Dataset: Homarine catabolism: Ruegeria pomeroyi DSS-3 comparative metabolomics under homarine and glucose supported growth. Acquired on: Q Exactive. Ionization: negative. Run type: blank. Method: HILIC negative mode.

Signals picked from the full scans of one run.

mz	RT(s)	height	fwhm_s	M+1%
150.0298	284	3.9e4	6	-
87.0438	285	1.2e5	169	-
66.0084	285	7.4e4	6	-
250.1450	285	5.4e4	8	-
207.0657	285	4.7e4	30	-
241.2169	285	3.1e4	6	-
257.9354	286	4.6e4	16	-
237.9502	286	4.5e4	17	-
63.9912	287	1.8e5	21	-
336.3272	287	1.1e5	124	-
214.0804	287	1.0e5	15	-
213.0733	287	9.1e4	14	-
236.9515	287	7.2e4	15	-
273.0764	287	6.3e4	18	-
227.3596	287	5.6e4	37	-
265.1573	287	3.3e4	14	-
123.3725	287	3.1e4	9	-
178.0803	289	9.7e4	37	-
147.9619	290	1.1e5	22	-
227.3574	290	5.0e4	15	-
171.1017	290	3.8e4	7	-
170.9959	290	3.7e4	8	-
135.0964	292	8.5e4	35	-
391.9081	292	7.6e4	12	-
115.0056	295	4.6e4	55	-
180.0934	296	2.0e5	33	-
134.0461	296	1.7e5	33	-
88.9867	296	3.9e4	71	-
84.0271	296	3.5e4	21	-
87.0187	299	3.4e4	30	-
119.0238	302	3.4e4	6	-
116.0340	302	3.3e4	17	-
76.9867	304	3.7e4	13	-
187.0618	304	3.0e4	7	-
72.0078	305	3.9e4	25	-
157.0113	305	3.6e4	21	-
104.0421	305	2.9e4	9	-
164.0646	306	2.6e5	42	-
234.9321	306	3.3e4	9	-
136.9355	307	3.1e4	6	-
